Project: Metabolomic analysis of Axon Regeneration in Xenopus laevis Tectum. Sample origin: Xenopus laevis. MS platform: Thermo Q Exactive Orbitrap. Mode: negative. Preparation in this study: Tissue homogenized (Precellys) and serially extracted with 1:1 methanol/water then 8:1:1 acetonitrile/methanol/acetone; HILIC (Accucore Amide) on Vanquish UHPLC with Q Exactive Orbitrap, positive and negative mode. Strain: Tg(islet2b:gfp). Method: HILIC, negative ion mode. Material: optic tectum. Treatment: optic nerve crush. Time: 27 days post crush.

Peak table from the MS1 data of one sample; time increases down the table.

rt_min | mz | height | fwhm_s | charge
3.92 | 180.899 | 2.6e4 | 4 | -
3.92 | 189.931 | 2.4e4 | 7 | 1
3.92 | 172.867 | 2.1e4 | 8 | -
3.92 | 138.859 | 1.6e4 | 8 | -
3.92 | 155.873 | 1.4e4 | 7 | -
3.92 | 166.832 | 1.3e4 | 7 | -
3.92 | 146.938 | 1.3e4 | 7 | -
3.92 | 161.842 | 1.1e4 | 8 | -
3.92 | 179.902 | 1.1e4 | 8 | -
3.92 | 257.053 | 9.7e3 | 7 | -
3.92 | 129.975 | 8.7e3 | 5 | -
3.92 | 381.160 | 8.6e3 | 30 | -
3.92 | 135.970 | 8.1e3 | 7 | -
3.92 | 384.936 | 7.8e3 | 7 | -
3.92 | 221.800 | 7.5e3 | 7 | -
3.92 | 126.880 | 6.9e3 | 6 | -
3.92 | 158.978 | 6.3e3 | 12 | -
3.92 | 123.901 | 6.1e3 | 14 | -
3.92 | 196.946 | 5.4e3 | 8 | -
3.92 | 128.877 | 5.1e3 | 7 | -
3.92 | 145.941 | 4.9e3 | 7 | -
3.92 | 188.933 | 4.6e3 | 12 | -
3.92 | 173.084 | 4.5e3 | 4 | -
3.92 | 235.926 | 4.2e3 | 17 | -
3.92 | 181.899 | 4.1e3 | 15 | -
3.92 | 185.865 | 3.9e3 | 7 | -
3.92 | 307.961 | 3.7e3 | 24 | -
3.92 | 159.844 | 3.1e3 | 20 | -
3.92 | 250.112 | 2.9e3 | 8 | -
3.92 | 197.889 | 2.6e3 | 22 | -
3.92 | 141.867 | 2.6e3 | 10 | -
3.92 | 192.051 | 2.4e3 | 35 | -
3.92 | 248.887 | 2.4e3 | 9 | -
3.92 | 520.911 | 2.3e3 | 15 | -
3.92 | 130.957 | 1.9e3 | 22 | -
3.92 | 330.964 | 1.8e3 | 4 | -
3.92 | 144.894 | 1.7e3 | 14 | -
3.92 | 253.827 | 1.5e3 | 8 | -
3.92 | 326.830 | 1.4e3 | 18 | -
3.92 | 211.805 | 1.3e3 | 15 | -
3.94 | 168.875 | 2.5e3 | 24 | -
3.94 | 240.855 | 1.7e3 | 19 | -
3.96 | 87.718 | 2.0e3 | 20 | -
3.96 | 75.007 | 1.2e3 | 12 | -
4.01 | 190.928 | 2.8e4 | 5 | -
4.01 | 131.990 | 3.1e3 | 7 | -
4.01 | 112.987 | 2.8e3 | 19 | -
4.02 | 320.989 | 6.5e3 | 6 | -
4.02 | 322.986 | 5.6e3 | 5 | -
4.02 | 177.978 | 3.9e3 | 7 | -
4.02 | 368.974 | 3.6e3 | 7 | -
4.02 | 370.971 | 3.4e3 | 8 | -
4.02 | 135.912 | 2.2e3 | 20 | -
4.02 | 112.982 | 2.1e3 | 9 | -
4.02 | 157.013 | 1.9e3 | 7 | -
4.02 | 138.906 | 1.8e3 | 45 | -
4.02 | 87.720 | 1.7e3 | 19 | -
4.04 | 170.870 | 3.0e4 | 5 | -
4.04 | 180.972 | 2.8e4 | 4 | -
4.04 | 189.931 | 2.1e4 | 4 | -
4.04 | 189.857 | 1.3e4 | 9 | -
4.04 | 316.948 | 1.2e4 | 5 | -
4.04 | 129.993 | 1.1e4 | 5 | -
4.04 | 179.902 | 1.0e4 | 3 | -
4.04 | 126.880 | 8.1e3 | 4 | -
4.04 | 182.896 | 6.4e3 | 6 | -
4.04 | 235.048 | 6.3e3 | 5 | -
4.04 | 273.004 | 6.2e3 | 5 | -
4.04 | 255.106 | 5.6e3 | 5 | -
4.04 | 245.077 | 5.6e3 | 5 | -
4.04 | 275.002 | 5.4e3 | 5 | -
4.04 | 145.941 | 4.6e3 | 4 | -
4.04 | 150.051 | 3.6e3 | 7 | -
4.04 | 238.932 | 3.6e3 | 7 | -
4.04 | 283.033 | 3.4e3 | 5 | -
4.04 | 237.045 | 3.2e3 | 12 | -
4.04 | 257.919 | 3.0e3 | 6 | -
4.04 | 179.976 | 2.7e3 | 4 | -
4.04 | 225.796 | 2.5e3 | 4 | -
4.04 | 452.923 | 2.4e3 | 5 | -
4.04 | 300.023 | 2.3e3 | 7 | -
4.04 | 285.030 | 2.2e3 | 6 | -
4.04 | 140.022 | 2.0e3 | 7 | -
4.04 | 252.038 | 1.9e3 | 7 | -
4.04 | 400.909 | 1.9e3 | 6 | -
4.04 | 87.717 | 1.6e3 | 10 | -
4.04 | 335.862 | 1.5e3 | 6 | -
4.04 | 247.074 | 1.4e3 | 7 | -
4.04 | 164.927 | 1.4e3 | 8 | -
4.04 | 225.964 | 1.4e3 | 8 | -
4.06 | 789.461 | 1.6e3 | 14 | -
4.08 | 238.858 | 1.8e3 | 9 | -
4.11 | 187.860 | 1.2e4 | 7 | -
4.11 | 105.018 | 9.1e3 | 9 | -
4.15 | 193.815 | 9.9e3 | 5 | -
4.16 | 789.477 | 2.1e3 | 18 | -
4.16 | 87.721 | 1.5e3 | 21 | -
4.20 | 180.972 | 2.0e4 | 4 | -
4.20 | 193.815 | 2.0e4 | 6 | -
4.20 | 129.993 | 1.9e4 | 4 | -
4.20 | 225.019 | 1.6e4 | 4 | -
4.20 | 248.960 | 1.3e4 | 4 | -
4.20 | 131.990 | 1.2e4 | 3 | -
4.20 | 227.016 | 1.1e4 | 5 | -
4.20 | 190.928 | 1.0e4 | 4 | -
4.20 | 259.816 | 9.4e3 | 4 | -
4.20 | 316.948 | 7.0e3 | 4 | -
4.20 | 229.013 | 4.7e3 | 4 | -
4.20 | 264.935 | 2.9e3 | 6 | -
4.20 | 160.838 | 2.5e3 | 10 | -
4.20 | 148.949 | 2.0e3 | 8 | -
4.20 | 157.862 | 1.7e3 | 9 | -
4.20 | 70.945 | 1.5e3 | 4 | -
4.20 | 206.840 | 1.3e3 | 8 | -
4.20 | 202.802 | 1.3e3 | 6 | -
4.22 | 158.990 | 2.4e4 | 5 | -
4.32 | 82.953 | 2.0e4 | 4 | -
4.32 | 92.006 | 1.9e4 | 4 | -
4.32 | 128.958 | 9.9e3 | 6 | -
4.32 | 92.927 | 7.9e3 | 9 | -
4.32 | 219.855 | 7.7e3 | 7 | -
4.32 | 190.928 | 7.5e3 | 8 | -
4.32 | 158.978 | 3.0e3 | 8 | -
4.32 | 87.720 | 1.6e3 | 9 | -
4.37 | 207.836 | 3.4e4 | 8 | -
4.37 | 205.839 | 3.1e4 | 8 | -
4.37 | 193.815 | 1.8e4 | 4 | -
4.37 | 159.844 | 1.5e4 | 7 | -
4.37 | 169.873 | 9.6e3 | 5 | -
4.37 | 93.007 | 7.7e3 | 13 | -
4.37 | 137.008 | 6.0e3 | 4 | -
4.37 | 203.799 | 3.6e3 | 9 | -
4.37 | 160.837 | 2.4e3 | 7 | -
4.37 | 81.977 | 1.6e3 | 15 | -
4.39 | 257.819 | 3.4e4 | 5 | -
4.39 | 255.822 | 3.0e4 | 5 | -
4.39 | 158.846 | 3.0e4 | 5 | -
4.39 | 161.841 | 2.9e4 | 5 | -
4.39 | 134.864 | 2.2e4 | 5 | -
4.39 | 180.972 | 2.1e4 | 4 | -
4.39 | 180.899 | 1.5e4 | 4 | -
4.39 | 134.865 | 1.5e4 | 5 | -
4.39 | 163.839 | 1.4e4 | 5 | -
4.39 | 248.960 | 1.3e4 | 5 | -
4.39 | 259.816 | 1.2e4 | 6 | -
4.39 | 174.045 | 1.1e4 | 5 | -
4.39 | 189.931 | 8.6e3 | 5 | -
4.39 | 316.948 | 7.5e3 | 4 | -
4.39 | 196.811 | 7.2e3 | 8 | -
4.39 | 221.852 | 6.6e3 | 9 | -
4.39 | 194.103 | 6.6e3 | 4 | -
4.39 | 170.943 | 3.2e3 | 17 | -
4.39 | 238.931 | 3.0e3 | 6 | -
4.39 | 253.827 | 2.4e3 | 9 | -
4.39 | 154.898 | 1.6e3 | 13 | -
4.39 | 87.715 | 1.5e3 | 27 | -
4.41 | 789.460 | 1.8e3 | 22 | -
4.46 | 87.715 | 1.8e3 | 5 | -
4.48 | 92.927 | 7.8e3 | 5 | -
4.50 | 193.815 | 3.2e4 | 4 | -
4.50 | 134.864 | 3.1e4 | 4 | -
4.50 | 190.928 | 2.9e4 | 4 | -
4.50 | 159.844 | 2.8e4 | 5 | -
4.50 | 180.972 | 2.2e4 | 4 | -
4.50 | 259.816 | 2.2e4 | 4 | -
4.50 | 163.839 | 2.1e4 | 5 | -
4.50 | 174.045 | 2.1e4 | 5 | -
4.50 | 209.833 | 2.0e4 | 4 | -
4.50 | 180.899 | 1.9e4 | 3 | -
4.50 | 169.873 | 1.8e4 | 5 | -
4.50 | 189.931 | 1.7e4 | 3 | -
4.50 | 172.867 | 1.6e4 | 5 | -
4.50 | 187.860 | 1.4e4 | 4 | -
4.50 | 136.862 | 1.4e4 | 5 | -
4.50 | 179.902 | 1.4e4 | 5 | -
4.50 | 248.960 | 1.3e4 | 5 | -
4.50 | 176.042 | 1.3e4 | 5 | -
4.50 | 102.956 | 1.3e4 | 4 | -
4.50 | 128.958 | 1.3e4 | 3 | -
4.50 | 194.103 | 1.2e4 | 4 | -
4.50 | 218.093 | 1.2e4 | 6 | -
4.50 | 184.074 | 1.1e4 | 5 | -
4.50 | 171.870 | 9.7e3 | 5 | -
4.50 | 174.955 | 9.7e3 | 6 | -
4.50 | 105.018 | 7.9e3 | 7 | -
4.50 | 84.950 | 7.9e3 | 6 | -
4.50 | 316.948 | 7.0e3 | 5 | -
4.50 | 94.924 | 5.9e3 | 4 | -
4.50 | 256.050 | 5.7e3 | 5 | -
4.50 | 162.842 | 5.7e3 | 3 | -
4.50 | 203.799 | 5.1e3 | 5 | -
4.50 | 186.071 | 4.5e3 | 4 | -
4.50 | 264.935 | 4.3e3 | 4 | -
4.50 | 104.953 | 4.3e3 | 13 | -
4.50 | 384.936 | 4.0e3 | 4 | -
4.50 | 265.851 | 3.9e3 | 4 | -
4.50 | 128.877 | 3.8e3 | 7 | -
4.50 | 196.946 | 3.7e3 | 13 | -
4.50 | 215.868 | 3.4e3 | 5 | -
4.50 | 110.898 | 3.4e3 | 4 | -
4.50 | 256.822 | 3.1e3 | 5 | -
4.50 | 108.901 | 2.8e3 | 5 | -
4.50 | 135.912 | 2.3e3 | 5 | -
4.50 | 116.003 | 2.3e3 | 4 | -
4.50 | 70.945 | 2.3e3 | 12 | -
4.50 | 219.845 | 2.3e3 | 4 | -
4.50 | 568.268 | 2.2e3 | 13 | -
4.50 | 177.844 | 2.2e3 | 4 | -
4.50 | 178.039 | 1.6e3 | 4 | -
4.50 | 87.717 | 1.6e3 | 15 | -
4.50 | 271.068 | 1.3e3 | 13 | -
4.50 | 307.773 | 1.2e3 | 7 | -
4.50 | 87.721 | 1.2e3 | 19 | -
4.51 | 170.870 | 2.8e4 | 5 | -
4.51 | 189.858 | 7.0e3 | 4 | -
4.51 | 182.896 | 5.1e3 | 5 | -
4.51 | 238.932 | 2.5e3 | 5 | -
4.51 | 789.442 | 2.3e3 | 15 | -
4.51 | 192.928 | 2.0e3 | 16 | -
4.51 | 119.946 | 1.7e3 | 12 | -
4.53 | 186.103 | 2.0e3 | 16 | -
4.58 | 87.719 | 1.4e3 | 19 | -
4.60 | 82.971 | 3.2e4 | 3 | -
4.60 | 128.958 | 7.5e3 | 3 | -
4.60 | 93.007 | 5.4e3 | 3 | -
4.60 | 84.950 | 4.6e3 | 4 | -
4.60 | 96.959 | 2.0e3 | 24 | -
4.62 | 190.928 | 3.7e4 | 3 | -
4.62 | 159.844 | 3.2e4 | 4 | -
4.62 | 180.899 | 2.6e4 | 4 | -
4.62 | 166.832 | 2.6e4 | 4 | -
4.62 | 180.972 | 2.5e4 | 4 | -
4.62 | 172.867 | 2.1e4 | 4 | -
4.62 | 82.953 | 2.0e4 | 4 | -
4.62 | 209.833 | 1.9e4 | 4 | -
4.62 | 259.816 | 1.8e4 | 4 | -
4.62 | 248.960 | 1.7e4 | 4 | -
4.62 | 92.006 | 1.5e4 | 3 | -
4.62 | 189.931 | 1.5e4 | 4 | -
4.62 | 136.862 | 1.5e4 | 3 | -
4.62 | 179.902 | 1.3e4 | 4 | -
4.62 | 218.093 | 1.3e4 | 4 | -
4.62 | 219.855 | 1.3e4 | 3 | -
4.62 | 169.873 | 1.2e4 | 4 | -
4.62 | 174.045 | 1.1e4 | 4 | -
4.62 | 221.852 | 1.1e4 | 3 | -
4.62 | 174.955 | 1.1e4 | 4 | -
4.62 | 189.857 | 1.0e4 | 4 | -
4.62 | 92.927 | 9.0e3 | 4 | -
4.62 | 126.880 | 8.8e3 | 5 | -
4.62 | 316.948 | 8.6e3 | 4 | -
4.62 | 176.042 | 8.4e3 | 4 | -
4.62 | 182.896 | 7.6e3 | 4 | -
4.62 | 137.008 | 7.5e3 | 6 | -
4.62 | 171.870 | 7.4e3 | 5 | -
4.62 | 105.018 | 7.4e3 | 3 | -
4.62 | 146.938 | 7.3e3 | 8 | -
4.62 | 136.909 | 5.9e3 | 10 | -
4.62 | 136.861 | 5.7e3 | 6 | -
4.62 | 209.068 | 5.2e3 | 4 | -
4.62 | 181.899 | 5.2e3 | 4 | -
4.62 | 256.050 | 4.5e3 | 4 | -
4.62 | 253.827 | 4.4e3 | 5 | -
4.62 | 384.936 | 4.3e3 | 4 | -
4.62 | 108.901 | 4.2e3 | 9 | -
4.62 | 174.864 | 4.2e3 | 5 | -
4.62 | 497.726 | 4.0e3 | 9 | -
4.62 | 104.953 | 4.0e3 | 10 | -
4.62 | 203.844 | 3.7e3 | 24 | -
4.62 | 499.723 | 3.4e3 | 7 | -
4.62 | 223.849 | 3.4e3 | 6 | -
4.62 | 123.901 | 3.3e3 | 12 | -
4.62 | 177.844 | 3.0e3 | 8 | -
4.62 | 217.865 | 2.9e3 | 10 | -
4.62 | 258.819 | 2.9e3 | 15 | -
4.62 | 237.861 | 2.6e3 | 19 | -
4.62 | 192.928 | 2.5e3 | 3 | -
4.62 | 211.830 | 2.2e3 | 4 | -
4.62 | 191.855 | 1.9e3 | 8 | -
4.62 | 70.945 | 1.6e3 | 8 | -
4.62 | 222.080 | 1.5e3 | 28 | -
4.69 | 132.867 | 2.2e4 | 4 | -
4.74 | 92.927 | 9.1e3 | 14 | -
4.74 | 176.042 | 4.0e3 | 12 | -
4.74 | 125.872 | 1.4e3 | 8 | -
4.81 | 132.867 | 2.3e4 | 4 | -
4.81 | 180.972 | 1.8e4 | 4 | -
4.81 | 332.922 | 3.5e3 | 6 | -
4.81 | 264.935 | 2.8e3 | 7 | -
4.81 | 467.716 | 1.3e3 | 6 | -
4.83 | 201.802 | 3.7e4 | 4 | -
4.83 | 255.822 | 2.8e4 | 4 | -
4.83 | 257.819 | 2.7e4 | 4 | -
4.83 | 161.841 | 2.2e4 | 4 | -
4.83 | 159.844 | 1.7e4 | 4 | -
4.83 | 134.864 | 1.6e4 | 4 | -
4.83 | 193.815 | 1.6e4 | 4 | -
4.83 | 190.928 | 1.5e4 | 4 | -
4.83 | 248.961 | 1.3e4 | 4 | -
4.83 | 180.899 | 1.3e4 | 4 | -
4.83 | 198.808 | 9.7e3 | 4 | -
4.83 | 128.959 | 7.7e3 | 4 | -
4.83 | 102.956 | 7.6e3 | 7 | -
4.83 | 196.811 | 6.5e3 | 4 | -
4.83 | 316.948 | 6.2e3 | 6 | -
4.83 | 136.862 | 6.1e3 | 4 | -
4.83 | 174.955 | 5.3e3 | 4 | -
4.83 | 173.091 | 5.3e3 | 5 | -
4.83 | 200.805 | 4.6e3 | 4 | -
4.83 | 118.930 | 3.1e3 | 6 | -
4.83 | 170.944 | 3.1e3 | 4 | -
4.83 | 244.096 | 2.0e3 | 5 | -
4.83 | 157.862 | 1.7e3 | 5 | -
4.83 | 129.975 | 1.6e3 | 8 | -
4.83 | 87.719 | 1.6e3 | 5 | -
4.83 | 172.941 | 1.4e3 | 7 | -
4.85 | 150.886 | 3.0e3 | 8 | -
4.85 | 789.481 | 1.5e3 | 8 | -
4.88 | 82.971 | 1.6e4 | 8 | -
4.95 | 82.971 | 1.4e4 | 5 | -
4.95 | 102.956 | 7.1e3 | 6 | -
4.95 | 128.958 | 4.9e3 | 8 | -
4.95 | 227.832 | 1.7e3 | 13 | -
4.95 | 154.880 | 1.5e3 | 8 | -
4.95 | 70.945 | 1.2e3 | 10 | -
4.95 | 445.676 | 1.2e3 | 17 | -
5.00 | 218.800 | 2.5e3 | 10 | -
5.00 | 418.606 | 2.1e3 | 5 | -
5.00 | 192.928 | 1.8e3 | 13 | -
5.00 | 125.883 | 1.4e3 | 10 | -
5.00 | 145.941 | 1.4e3 | 10 | -
5.00 | 138.906 | 1.4e3 | 21 | -
5.00 | 118.000 | 1.4e3 | 5 | -
5.02 | 132.867 | 3.5e4 | 8 | -
5.02 | 257.819 | 3.4e4 | 4 | -
5.02 | 190.928 | 3.4e4 | 4 | -
5.02 | 208.064 | 3.3e4 | 13 | -
5.02 | 170.870 | 3.2e4 | 8 | -
5.02 | 255.822 | 2.9e4 | 7 | -
5.02 | 193.815 | 2.8e4 | 7 | -
5.02 | 161.842 | 2.7e4 | 7 | -
5.02 | 180.899 | 2.6e4 | 4 | -
5.02 | 166.832 | 2.4e4 | 7 | -
5.02 | 134.864 | 2.4e4 | 8 | -
5.02 | 221.852 | 2.1e4 | 5 | -
5.02 | 209.833 | 2.1e4 | 4 | -
5.02 | 172.867 | 2.0e4 | 7 | -
5.02 | 163.839 | 2.0e4 | 7 | -
5.02 | 248.961 | 1.9e4 | 8 | -
5.02 | 219.855 | 1.8e4 | 4 | -
5.02 | 159.844 | 1.8e4 | 4 | -
5.02 | 92.927 | 1.8e4 | 4 | -
5.02 | 92.006 | 1.7e4 | 4 | -
5.02 | 94.924 | 1.3e4 | 4 | -
5.02 | 105.018 | 1.1e4 | 6 | -
5.02 | 187.860 | 1.1e4 | 4 | -
5.02 | 136.862 | 1.1e4 | 8 | -
5.02 | 259.816 | 1.0e4 | 4 | -
5.02 | 189.931 | 9.6e3 | 4 | -
5.02 | 169.873 | 9.2e3 | 4 | -
5.02 | 189.858 | 8.9e3 | 4 | -
5.02 | 218.093 | 8.8e3 | 8 | -
5.02 | 179.902 | 8.7e3 | 4 | -
5.02 | 182.896 | 8.4e3 | 7 | -
5.02 | 316.948 | 8.3e3 | 8 | -
5.02 | 439.684 | 7.3e3 | 4 | -
5.02 | 93.007 | 6.5e3 | 4 | -
5.02 | 265.851 | 6.4e3 | 7 | -
5.02 | 170.943 | 6.4e3 | 8 | -
5.02 | 441.681 | 6.2e3 | 4 | -
5.02 | 146.938 | 5.8e3 | 7 | -
5.02 | 384.936 | 5.8e3 | 4 | -
5.02 | 174.955 | 5.6e3 | 8 | -
5.02 | 104.953 | 5.5e3 | 4 | -
5.02 | 126.880 | 5.4e3 | 8 | -
5.02 | 128.877 | 5.3e3 | 7 | -
5.02 | 264.935 | 5.2e3 | 8 | -
5.02 | 223.849 | 5.0e3 | 7 | -
5.02 | 150.886 | 4.6e3 | 4 | -
5.02 | 248.887 | 4.5e3 | 4 | -
5.02 | 443.678 | 4.4e3 | 9 | -
5.02 | 203.844 | 4.4e3 | 4 | -
5.02 | 136.909 | 4.3e3 | 4 | -
5.02 | 204.944 | 4.2e3 | 9 | -
5.02 | 267.848 | 4.1e3 | 5 | -
5.02 | 238.932 | 4.0e3 | 12 | -
5.02 | 220.797 | 3.6e3 | 4 | -
5.02 | 411.653 | 3.6e3 | 8 | -
5.02 | 174.864 | 3.6e3 | 4 | -
5.02 | 258.916 | 3.5e3 | 14 | -
5.02 | 238.858 | 3.5e3 | 7 | -
5.02 | 162.835 | 3.3e3 | 14 | -
5.02 | 215.868 | 3.3e3 | 7 | -
5.02 | 413.650 | 3.3e3 | 4 | -
5.02 | 177.844 | 3.3e3 | 7 | -
5.02 | 107.993 | 3.2e3 | 12 | -
5.02 | 152.883 | 3.1e3 | 6 | -
5.02 | 113.988 | 3.1e3 | 20 | -
5.02 | 467.715 | 3.1e3 | 4 | -
5.02 | 163.846 | 3.0e3 | 9 | -
